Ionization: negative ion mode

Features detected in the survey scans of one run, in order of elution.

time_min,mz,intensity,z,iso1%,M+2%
5.25,143.898,2.3e1,-,-,-
5.27,308.782,1.4e1,-,-,-
5.29,301.783,1.2e1,-,-,-
5.31,192.890,6.5e0,-,-,-
5.36,761.271,2.1e1,-,-,-
5.36,759.261,1.6e1,-,-,-
5.36,316.869,9.1e0,-,-,-
5.37,308.788,2.0e1,-,-,-
5.37,187.890,1.8e1,-,-,-
5.41,190.889,2.4e1,-,-,-
5.41,246.940,2.1e1,-,-,-
5.41,303.787,2.0e1,-,-,-
5.41,262.823,1.0e1,-,-,-
5.41,296.793,9.1e0,-,-,-
5.41,100.934,7.1e0,-,-,-
5.42,145.902,1.7e1,-,-,-
5.46,223.063,7.1e0,-,-,-
5.49,1069.296,1.4e1,-,-,-
5.53,751.211,1.9e1,-,-,-
5.54,344.859,1.8e1,-,-,-
5.54,219.831,9.0e0,-,-,-
5.56,142.897,1.9e1,-,-,-
5.56,418.781,8.1e0,-,-,-
5.59,102.934,8.1e0,-,-,-
5.61,307.785,2.0e1,-,-,-
5.61,745.298,1.3e1,-,-,-
5.61,239.897,6.1e0,-,-,-
5.63,578.157,1.8e1,-,-,-
5.65,301.792,1.6e1,-,-,-
5.66,146.936,1.5e1,-,-,-
5.68,308.780,1.9e1,-,-,-
5.68,192.888,1.0e1,-,-,-
5.68,429.798,8.2e0,-,-,-
5.70,187.887,1.3e1,-,-,-
5.70,188.888,1.2e1,-,-,-
5.71,627.385,1.1e1,-,-,-
5.71,154.950,8.1e0,-,-,-
5.73,222.827,1.8e1,-,-,-
5.75,739.072,7.1e0,-,-,-
5.76,148.899,1.7e1,-,-,-
5.76,218.831,1.0e1,-,-,-
5.78,310.785,1.1e1,-,-,-
5.80,306.782,2.2e1,-,-,-
5.80,340.860,9.1e0,-,-,-
5.82,308.791,1.9e1,-,-,-
5.82,102.949,1.7e1,-,-,-
5.83,300.872,4.1e0,-,-,-
5.85,475.827,6.1e0,-,-,-
5.87,145.899,2.1e1,-,-,-
5.87,344.861,1.4e1,-,-,-
5.87,192.894,6.5e0,-,-,-
5.88,246.938,2.3e1,-,-,-
5.88,104.929,5.1e0,-,-,-
5.88,147.888,4.1e0,-,-,-
5.90,263.823,4.1e0,-,-,-
5.92,115.921,2.0e1,-,-,-
5.92,247.940,1.4e1,-,-,-
5.92,100.936,7.9e0,-,-,-
5.92,257.830,5.1e0,-,-,-
5.93,103.921,5.2e0,-,-,-
5.93,112.983,5.1e0,-,-,-
5.95,308.782,2.0e1,-,-,-
5.95,303.790,1.9e1,-,-,-
5.95,401.819,6.3e0,-,-,-
5.97,137.013,2.0e1,-,-,-
5.97,178.892,6.1e0,-,-,-
5.99,302.784,2.3e1,-,-,-
5.99,142.898,1.6e1,-,-,-
5.99,321.757,7.1e0,-,-,-
6.00,187.890,1.0e1,-,-,-
6.00,240.863,1.0e1,-,-,-
6.00,447.783,5.1e0,-,-,-
6.00,562.692,4.1e0,-,-,-
6.02,102.934,1.4e1,-,-,-
6.02,401.803,8.1e0,-,-,-
6.02,118.928,4.1e0,-,-,-
6.04,188.888,1.4e1,-,-,-
6.04,429.805,9.1e0,-,-,-
6.07,250.945,2.2e1,-,-,-
6.07,137.008,1.8e1,-,-,-
6.07,330.784,4.1e0,-,-,-
6.09,146.938,1.3e1,-,-,-
6.10,306.787,2.0e1,-,-,-
6.10,192.891,8.1e0,-,-,-
6.12,115.918,2.0e1,-,-,-
6.12,247.942,1.3e1,-,-,-
6.12,561.338,4.3e0,-,-,-
6.14,174.867,1.0e1,-,-,-
6.14,103.918,5.6e0,-,-,-
6.16,593.154,1.6e1,-,-,-
6.16,322.759,8.1e0,-,-,-
6.16,314.771,5.1e0,-,-,-
6.17,224.825,3.0e0,-,-,-
6.21,100.931,1.2e1,-,-,-
6.21,186.886,7.1e0,-,-,-
6.21,543.740,7.1e0,-,-,-
6.22,246.940,2.1e1,-,-,-
6.22,248.944,2.0e1,-,-,-
6.22,184.888,1.1e1,-,-,-
6.22,533.717,5.6e0,-,-,-
